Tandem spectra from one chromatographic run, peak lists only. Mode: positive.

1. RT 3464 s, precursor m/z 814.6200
high (33-100%) at m/z 183.998.
mid (8-33%) at m/z 185.011 / 186.072 / 771.588.
low (0-8%) at m/z 367.339 / 525.582 / 526.492 / 529.508 / 530.397 / 629.699 / 673.662 / 691.685 / 755.604 / 796.726.

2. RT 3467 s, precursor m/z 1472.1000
high (33-100%) at m/z 629.684 / 770.617.
mid (8-33%) at m/z 702.594 / 993.028.
low (0-8%) at m/z 339.419 / 364.267 / 561.543 / 627.881 / 628.980 / 630.820 / 768.757 / 771.496 / 992.246.

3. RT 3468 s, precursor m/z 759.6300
high (33-100%) at m/z 184.103 / 618.686.
mid (8-33%) at m/z 741.733.
low (0-8%) at m/z 185.112 / 294.359 / 617.719 / 619.364 / 700.713.

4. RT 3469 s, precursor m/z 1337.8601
high (33-100%) at m/z 770.694 / 771.838 / 786.780 / 971.928 / 1023.987 / 1276.489 / 1320.300.
mid (8-33%) at m/z 545.429 / 550.834 / 646.916 / 745.955 / 755.583 / 800.726 / 925.569 / 1044.981 / 1110.243 / 1117.089 / 1148.081 / 1159.128 / 1160.151 / 1238.344 / 1267.692.

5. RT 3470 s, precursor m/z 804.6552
high (33-100%) at m/z 184.073.
mid (8-33%) at m/z 185.077 / 186.077.
low (0-8%) at m/z 91.054 / 93.071 / 95.086 / 98.985 / 121.101 / 124.999 / 146.980 / 187.080 / 188.084 / 212.877 / 246.087 / 389.958 / 391.754 / 412.813 / 494.192.

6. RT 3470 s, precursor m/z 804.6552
high (33-100%) at m/z 184.032 / 418.325 / 419.378 / 420.368 / 605.611 / 619.665 / 635.617 / 663.700 / 745.619 / 786.765.
mid (8-33%) at m/z 185.100 / 385.266 / 386.344 / 387.398 / 390.388 / 415.385 / 536.521 / 746.762 / 761.688 / 787.777.
low (0-8%) at m/z 591.549 / 744.628.

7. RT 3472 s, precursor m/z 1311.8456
high (33-100%) at m/z 744.822 / 746.671.
mid (8-33%) at m/z 566.665 / 774.876.
low (0-8%) at m/z 568.753 / 582.839 / 631.018 / 703.455 / 760.715 / 788.893 / 891.663 / 953.711 / 971.917 / 1016.946 / 1139.941 / 1159.964 / 1215.215 / 1238.114 / 1265.802 / 1280.091 / 1293.788 / 1294.480.

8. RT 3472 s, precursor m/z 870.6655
high (33-100%) at m/z 184.073 / 246.088 / 309.278.
mid (8-33%) at m/z 95.086 / 260.104 / 307.262 / 309.120 / 605.549 / 685.612.
low (0-8%) at m/z 93.885 / 104.932 / 219.799 / 262.084 / 328.008 / 411.114 / 546.511 / 665.784.

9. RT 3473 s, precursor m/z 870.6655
high (33-100%) at m/z 685.761.
mid (8-33%) at m/z 246.072 / 307.299 / 309.310 / 605.752 / 615.721 / 729.577 / 811.599 / 812.865 / 852.792.
low (0-8%) at m/z 184.054 / 266.192 / 482.484 / 490.416 / 603.560 / 683.963 / 749.559 / 772.892 / 810.589 / 834.828 / 838.873 / 853.916.

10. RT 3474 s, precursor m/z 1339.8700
high (33-100%) at m/z 774.693.
mid (8-33%) at m/z 760.683 / 772.886 / 973.811 / 1137.262 / 1221.928.
low (0-8%) at m/z 566.844 / 733.027 / 734.404 / 761.985 / 771.910 / 872.601 / 1019.791 / 1046.049 / 1055.862 / 1094.115 / 1278.559 / 1293.276 / 1295.139 / 1304.047 / 1312.255 / 1322.144.

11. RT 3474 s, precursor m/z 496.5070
high (33-100%) at m/z 461.561.
low (0-8%) at m/z 111.146 / 123.092 / 139.116 / 149.147 / 154.184 / 155.166 / 167.130 / 184.079 / 191.185 / 398.485 / 403.481 / 439.510 / 440.359 / 450.542 / 453.671 / 460.848 / 462.291 / 466.689 / 477.552.

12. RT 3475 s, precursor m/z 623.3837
high (33-100%) at m/z 511.259.
mid (8-33%) at m/z 455.197 / 567.321.
low (0-8%) at m/z 399.134 / 623.384.

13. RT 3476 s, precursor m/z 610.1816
high (33-100%) at m/z 355.069.
mid (8-33%) at m/z 149.045 / 221.084 / 239.094 / 281.051 / 285.009 / 299.061 / 400.984 / 415.036.
low (0-8%) at m/z 147.065 / 167.055 / 225.043 / 266.998 / 268.978 / 326.965 / 344.976 / 359.028 / 373.080 / 418.995 / 489.055.

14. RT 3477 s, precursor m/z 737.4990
high (33-100%) at m/z 368.351.
mid (8-33%) at m/z 123.116 / 184.073 / 185.076.
low (0-8%) at m/z 102.091 / 116.107 / 146.981 / 186.077 / 294.315 / 295.318 / 296.319 / 311.294 / 328.319 / 394.366 / 450.430.

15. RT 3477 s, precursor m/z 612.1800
high (33-100%) at m/z 285.009 / 355.069 / 356.069 / 357.066.
mid (8-33%) at m/z 149.044 / 167.055 / 221.084 / 222.084 / 223.080 / 239.094 / 241.091 / 281.050 / 283.047 / 286.009 / 287.006 / 299.061 / 300.062 / 301.058 / 402.981 / 417.033 / 420.992.
low (0-8%) at m/z 282.051.

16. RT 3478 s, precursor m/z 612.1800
high (33-100%) at m/z 355.173 / 356.169 / 357.136.
mid (8-33%) at m/z 579.297.
low (0-8%) at m/z 221.159 / 222.132 / 223.101 / 267.102 / 269.086 / 281.128 / 282.110 / 283.126 / 357.880 / 371.162 / 372.159 / 373.174 / 417.117 / 491.251 / 555.559 / 578.187 / 593.895 / 595.112.

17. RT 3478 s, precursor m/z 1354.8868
high (33-100%) at m/z 746.723 / 771.969 / 786.717 / 787.754.
mid (8-33%) at m/z 569.660 / 595.504 / 760.837 / 762.925 / 770.717 / 774.941 / 788.723 / 806.927 / 814.764 / 915.965 / 1038.975 / 1077.840 / 1092.970 / 1279.005 / 1294.488 / 1296.234 / 1327.068 / 1337.287.

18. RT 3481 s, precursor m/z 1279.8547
high (33-100%) at m/z 1262.136.
mid (8-33%) at m/z 265.249 / 622.685 / 627.531 / 630.774 / 657.593 / 697.416 / 739.205 / 911.004 / 920.890 / 1009.031 / 1022.181 / 1024.048 / 1105.859 / 1128.191 / 1164.089 / 1236.288 / 1244.287 / 1250.961.
low (0-8%) at m/z 547.582 / 631.641 / 938.252.

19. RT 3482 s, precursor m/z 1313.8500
high (33-100%) at m/z 746.687 / 1022.919.
mid (8-33%) at m/z 568.736 / 747.794 / 748.787 / 1295.865 / 1296.486.
low (0-8%) at m/z 567.661 / 570.874 / 743.847 / 744.752 / 760.647 / 774.757 / 790.945 / 841.711 / 1029.800 / 1057.956 / 1088.875 / 1146.074 / 1176.807 / 1267.049 / 1278.120.

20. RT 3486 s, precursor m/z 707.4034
high (33-100%) at m/z 184.103 / 351.405 / 690.513.
mid (8-33%) at m/z 322.072 / 333.413 / 565.682 / 566.686 / 689.780.
low (0-8%) at m/z 185.097 / 237.271 / 350.344 / 352.125 / 366.385 / 367.425 / 563.715 / 564.689 / 587.656 / 609.651 / 651.540 / 663.723 / 688.069 / 688.792.

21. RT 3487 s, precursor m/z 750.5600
high (33-100%) at m/z 184.073.
mid (8-33%) at m/z 164.008 / 185.076 / 186.077 / 359.256 / 387.288 / 707.496.
low (0-8%) at m/z 120.966 / 134.097 / 176.119 / 187.083 / 275.342 / 305.286 / 339.048 / 361.271 / 439.193 / 488.712 / 495.251 / 549.933 / 587.542 / 609.521 / 615.555.

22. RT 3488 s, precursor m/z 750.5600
high (33-100%) at m/z 184.104 / 364.298 / 387.367 / 390.356 / 392.359 / 707.621 / 732.611.
mid (8-33%) at m/z 185.076 / 186.133 / 359.370 / 361.443 / 609.721 / 663.664.
low (0-8%) at m/z 365.320 / 412.433 / 441.353 / 510.468 / 625.787 / 626.688 / 663.008 / 708.563 / 733.673.

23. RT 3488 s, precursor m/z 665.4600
high (33-100%) at m/z 609.526.
mid (8-33%) at m/z 553.436 / 608.620.
low (0-8%) at m/z 552.463 / 607.669 / 610.720.

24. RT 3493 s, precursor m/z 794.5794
high (33-100%) at m/z 184.047 / 653.656.
mid (8-33%) at m/z 526.483 / 735.709.
low (0-8%) at m/z 166.143 / 184.827 / 482.573 / 508.434 / 614.814 / 654.542 / 663.622 / 734.613 / 776.806.

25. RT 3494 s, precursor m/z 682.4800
high (33-100%) at m/z 626.622 / 664.763 / 665.695.
mid (8-33%) at m/z 341.357 / 403.362 / 420.327 / 502.986 / 520.780 / 536.710 / 548.060 / 562.866 / 584.692 / 594.497 / 607.059 / 608.795 / 646.748 / 650.880 / 663.768 / 673.823.
low (0-8%) at m/z 401.662 / 504.204 / 648.636.

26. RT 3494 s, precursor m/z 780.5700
high (33-100%) at m/z 388.362 / 392.353 / 393.347 / 394.329 / 639.684.
mid (8-33%) at m/z 387.383 / 389.349 / 762.783.
low (0-8%) at m/z 184.054 / 364.355 / 365.369 / 390.337 / 391.287 / 394.989 / 417.370 / 418.368 / 420.493 / 637.727 / 638.722 / 640.823 / 721.656 / 761.794.

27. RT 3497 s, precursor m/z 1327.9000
high (33-100%) at m/z 496.420 / 663.563 / 664.590 / 665.598.
mid (8-33%) at m/z 495.361 / 551.510 / 552.426 / 553.421 / 607.493 / 608.575 / 609.618 / 762.653.
low (0-8%) at m/z 327.155 / 383.278 / 439.255 / 440.533 / 497.424 / 567.261 / 666.603 / 760.858 / 761.761 / 1037.256.

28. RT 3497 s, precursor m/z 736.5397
high (33-100%) at m/z 184.073 / 294.314 / 295.318.
mid (8-33%) at m/z 185.077 / 186.077 / 296.321 / 551.327.
low (0-8%) at m/z 104.107 / 124.999 / 200.233 / 275.991 / 310.706 / 327.062 / 423.304 / 439.201 / 495.259 / 552.312 / 607.389 / 608.384 / 619.716 / 663.451 / 736.548.

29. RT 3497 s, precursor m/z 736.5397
high (33-100%) at m/z 184.056 / 294.317 / 295.319 / 663.533.
mid (8-33%) at m/z 185.065 / 296.358.
low (0-8%) at m/z 186.093 / 297.360 / 448.481 / 449.501 / 538.717 / 551.664 / 607.558 / 611.855 / 612.665 / 664.541 / 692.704 / 693.654 / 701.693 / 718.859 / 719.723.

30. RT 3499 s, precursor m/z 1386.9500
high (33-100%) at m/z 1021.938 / 1183.998 / 1368.307.
mid (8-33%) at m/z 663.475 / 701.647 / 779.832 / 808.623 / 820.775.

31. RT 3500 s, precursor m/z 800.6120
high (33-100%) at m/z 184.064 / 757.605.
mid (8-33%) at m/z 659.643 / 741.605.
low (0-8%) at m/z 185.120 / 414.372 / 489.350 / 507.337 / 637.747 / 677.710 / 742.436 / 758.425 / 782.775.

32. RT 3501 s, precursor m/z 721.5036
high (33-100%) at m/z 184.073.
mid (8-33%) at m/z 185.076 / 551.318 / 607.384.
low (0-8%) at m/z 93.932 / 104.107 / 106.904 / 186.077 / 327.054 / 416.505 / 481.191 / 490.691 / 495.260 / 496.249 / 608.378 / 663.446.

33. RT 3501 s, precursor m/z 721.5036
high (33-100%) at m/z 184.079 / 663.664.
mid (8-33%) at m/z 185.083 / 580.775 / 581.711.
low (0-8%) at m/z 529.680 / 579.631 / 598.726 / 607.561 / 609.682 / 663.046 / 664.565 / 665.894 / 705.770.

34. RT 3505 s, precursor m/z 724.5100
high (33-100%) at m/z 311.273 / 364.270 / 665.645 / 681.549.
mid (8-33%) at m/z 361.363 / 664.576 / 706.675.
low (0-8%) at m/z 184.080 / 365.141 / 386.259 / 583.632 / 599.666 / 600.638 / 608.639 / 609.632 / 663.626 / 667.537 / 668.664 / 682.442 / 692.895 / 705.944 / 707.524.

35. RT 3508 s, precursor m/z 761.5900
high (33-100%) at m/z 184.083.
mid (8-33%) at m/z 185.059.
low (0-8%) at m/z 295.358.

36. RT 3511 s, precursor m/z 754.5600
high (33-100%) at m/z 393.338 / 613.619.
mid (8-33%) at m/z 362.289 / 392.334 / 394.329 / 736.661.
low (0-8%) at m/z 361.305 / 363.306 / 365.429 / 390.356 / 416.314 / 614.289 / 695.653 / 711.627.

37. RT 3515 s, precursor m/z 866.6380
high (33-100%) at m/z 184.012 / 262.045 / 681.627.
mid (8-33%) at m/z 185.075 / 204.146 / 506.423 / 611.666 / 735.633 / 806.665 / 834.702 / 848.892.
low (0-8%) at m/z 186.091 / 290.249 / 309.378 / 577.612 / 605.687 / 678.459 / 784.814 / 789.437 / 797.940 / 830.856 / 849.817.

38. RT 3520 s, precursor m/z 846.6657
high (33-100%) at m/z 184.080 / 661.716 / 705.648 / 788.789.
mid (8-33%) at m/z 309.292 / 507.459 / 590.652 / 591.675 / 786.914 / 787.642 / 828.809.
low (0-8%) at m/z 508.563 / 527.624 / 552.499 / 578.511 / 605.723 / 659.762 / 660.810 / 663.625 / 684.753 / 687.735 / 829.646.

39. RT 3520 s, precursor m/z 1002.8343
high (33-100%) at m/z 340.393.
mid (8-33%) at m/z 309.278 / 311.294.
low (0-8%) at m/z 495.244 / 551.310.

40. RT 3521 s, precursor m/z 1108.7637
high (33-100%) at m/z 777.688 / 1051.951 / 1073.119 / 1091.212.
mid (8-33%) at m/z 325.293 / 352.300 / 364.923 / 422.374 / 428.382 / 447.676 / 458.203 / 482.267 / 485.495 / 497.337 / 515.447 / 604.839 / 653.672 / 722.756 / 726.674 / 826.699 / 850.691 / 1039.305.

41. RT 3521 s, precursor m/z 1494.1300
high (33-100%) at m/z 184.073 / 605.547 / 606.552 / 607.555.
low (0-8%) at m/z 95.085 / 111.116 / 125.000 / 173.074 / 267.266 / 308.297 / 406.228 / 466.892 / 495.245 / 609.636 / 666.533 / 808.105 / 989.599 / 1001.032 / 1111.645 / 1158.271 / 1189.636 / 1449.549.

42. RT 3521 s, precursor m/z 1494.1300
high (33-100%) at m/z 605.663 / 606.637 / 607.649 / 746.612 / 747.700.
mid (8-33%) at m/z 748.668.
low (0-8%) at m/z 760.737 / 788.758.

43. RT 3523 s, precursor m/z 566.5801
high (33-100%) at m/z 548.688.
mid (8-33%) at m/z 310.379 / 549.691.

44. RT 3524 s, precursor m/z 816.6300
high (33-100%) at m/z 184.030.
mid (8-33%) at m/z 185.019 / 186.020 / 757.637 / 773.683.
low (0-8%) at m/z 369.328 / 430.404 / 505.414 / 506.461 / 523.401 / 551.518 / 552.445 / 631.729 / 675.531 / 685.626 / 693.771 / 798.875 / 799.828.

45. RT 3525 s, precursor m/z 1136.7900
high (33-100%) at m/z 309.285 / 498.482 / 525.294 / 1118.886 / 1128.041.
mid (8-33%) at m/z 312.322 / 508.287 / 514.249 / 530.711 / 534.570 / 684.501 / 737.694 / 753.931 / 797.949 / 812.071 / 868.028 / 898.264 / 938.815 / 1024.907 / 1035.277 / 1081.006 / 1119.659.

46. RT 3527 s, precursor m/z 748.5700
high (33-100%) at m/z 607.660.
mid (8-33%) at m/z 184.085 / 605.674 / 606.690.
low (0-8%) at m/z 185.058 / 364.357 / 608.436.

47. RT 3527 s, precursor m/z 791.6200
high (33-100%) at m/z 184.073.
mid (8-33%) at m/z 185.076 / 186.077.
low (0-8%) at m/z 125.000 / 187.081.

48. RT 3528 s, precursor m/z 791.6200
high (33-100%) at m/z 184.009 / 185.025.
mid (8-33%) at m/z 186.023 / 611.659.
low (0-8%) at m/z 186.989 / 262.230 / 263.301 / 264.220 / 507.411 / 525.462 / 526.452 / 527.491 / 606.738 / 610.704 / 629.746 / 748.681.

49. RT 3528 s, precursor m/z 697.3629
high (33-100%) at m/z 323.345 / 680.328.
mid (8-33%) at m/z 305.326 / 340.031 / 566.687.
low (0-8%) at m/z 209.266 / 321.894 / 324.124 / 678.046 / 679.125.

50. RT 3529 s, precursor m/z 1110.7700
high (33-100%) at m/z 455.303 / 480.269 / 486.574 / 498.418 / 500.410 / 501.461 / 502.191 / 506.561 / 508.247 / 528.485 / 548.362 / 606.716 / 810.776 / 821.820 / 822.854 / 826.920 / 992.756 / 1036.968 / 1053.181 / 1093.082.
mid (8-33%) at m/z 505.429 / 660.034.

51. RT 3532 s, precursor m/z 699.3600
high (33-100%) at m/z 323.344 / 325.323 / 682.229.
mid (8-33%) at m/z 305.317 / 324.337 / 340.096 / 342.114.
low (0-8%) at m/z 195.217 / 209.195 / 307.345 / 341.035 / 475.156 / 567.841 / 568.814 / 569.597 / 629.110 / 643.575 / 679.239 / 680.238 / 681.015 / 682.920.

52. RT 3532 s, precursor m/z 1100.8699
high (33-100%) at m/z 366.375 / 438.469 / 663.504.
mid (8-33%) at m/z 380.414 / 607.476.
low (0-8%) at m/z 348.369 / 367.015 / 495.341 / 551.479 / 664.729 / 1082.975.

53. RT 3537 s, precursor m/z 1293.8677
high (33-100%) at m/z 586.797 / 604.628 / 1090.840.
mid (8-33%) at m/z 430.404 / 579.721 / 667.637 / 685.646 / 872.039 / 928.989 / 929.900 / 1042.998 / 1054.068 / 1176.241 / 1234.141 / 1235.086 / 1250.161 / 1252.688 / 1258.510 / 1261.284 / 1264.082 / 1270.332 / 1276.126.

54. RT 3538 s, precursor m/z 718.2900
high (33-100%) at m/z 184.061 / 378.310 / 379.306 / 577.621.
mid (8-33%) at m/z 339.335 / 340.324 / 380.305 / 392.342 / 393.335 / 699.670 / 700.703.
low (0-8%) at m/z 325.353 / 326.369 / 341.356 / 364.316 / 365.347 / 394.376 / 404.346 / 405.429 / 478.493 / 576.870 / 586.792.

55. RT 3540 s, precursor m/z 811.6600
high (33-100%) at m/z 184.047 / 752.633.
mid (8-33%) at m/z 628.623 / 751.670 / 793.857.
low (0-8%) at m/z 627.612 / 670.699 / 753.594.

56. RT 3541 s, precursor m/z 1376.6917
high (33-100%) at m/z 789.849 / 828.964 / 1010.916 / 1011.993.
mid (8-33%) at m/z 386.232 / 732.727 / 741.908 / 788.937 / 790.823 / 791.705 / 793.008 / 808.902 / 894.288 / 945.711 / 1111.122 / 1115.748 / 1174.723 / 1264.458 / 1306.058 / 1341.467 / 1347.317 / 1359.068.

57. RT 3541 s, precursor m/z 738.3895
high (33-100%) at m/z 378.288 / 695.591.
mid (8-33%) at m/z 361.334 / 400.311 / 482.500 / 558.824 / 597.590 / 663.555 / 664.519 / 665.598 / 719.979 / 720.714.
low (0-8%) at m/z 184.095 / 236.236 / 264.271 / 311.265 / 379.240 / 441.370 / 551.762 / 615.543 / 706.572 / 721.802.

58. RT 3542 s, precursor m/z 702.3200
high (33-100%) at m/z 364.323.
mid (8-33%) at m/z 339.357 / 390.318 / 392.387 / 584.729 / 684.693.
low (0-8%) at m/z 311.325 / 313.371 / 363.720 / 365.005 / 570.787 / 585.725 / 645.643 / 683.892 / 685.630.

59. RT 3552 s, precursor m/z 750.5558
high (33-100%) at m/z 364.281 / 387.367 / 390.406 / 392.386 / 607.753 / 609.704 / 707.627 / 732.798.
mid (8-33%) at m/z 184.057 / 359.341 / 361.334 / 365.032 / 608.692 / 625.857 / 649.824 / 663.608.
low (0-8%) at m/z 185.145 / 565.754 / 606.811 / 610.357 / 626.624 / 690.791.

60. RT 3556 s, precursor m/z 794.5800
high (33-100%) at m/z 184.016 / 653.639 / 735.623.
mid (8-33%) at m/z 368.436 / 751.617.
low (0-8%) at m/z 185.034 / 264.242 / 369.360 / 406.389 / 407.376 / 510.483 / 526.465 / 607.714 / 611.622 / 614.699 / 632.826 / 639.631 / 654.502 / 670.631 / 671.730 / 734.829 / 776.731.

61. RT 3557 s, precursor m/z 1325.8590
high (33-100%) at m/z 760.761 / 788.838.
mid (8-33%) at m/z 678.700 / 957.458 / 1208.172 / 1279.249 / 1304.313 / 1308.171.
low (0-8%) at m/z 606.529 / 627.631 / 673.689 / 698.624 / 741.802 / 759.272 / 763.722 / 811.700 / 985.027 / 1035.151 / 1094.121 / 1118.199 / 1169.631 / 1269.974.

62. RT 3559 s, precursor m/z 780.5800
high (33-100%) at m/z 639.653.
mid (8-33%) at m/z 388.357 / 390.338 / 392.365 / 393.338 / 394.337 / 762.719.
low (0-8%) at m/z 184.047 / 364.324 / 387.358 / 389.352 / 391.439 / 417.463 / 418.357 / 420.388 / 421.367 / 422.374 / 640.407 / 721.554 / 761.668.

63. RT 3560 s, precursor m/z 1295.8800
high (33-100%) at m/z 1278.222.
mid (8-33%) at m/z 340.366 / 487.410 / 518.670 / 547.570 / 604.927 / 633.496 / 644.638 / 671.691 / 687.395 / 701.641 / 749.945 / 759.678 / 781.920 / 800.911 / 822.844 / 848.130 / 891.768 / 1092.971 / 1113.203 / 1147.901 / 1264.160.

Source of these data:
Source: Homo sapiens
MS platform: LTQ Orbitrap Velos
Treatment: mock infection (control)
Method: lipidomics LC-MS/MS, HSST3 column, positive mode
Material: primary lung fibroblasts
Time: 48 h
Study: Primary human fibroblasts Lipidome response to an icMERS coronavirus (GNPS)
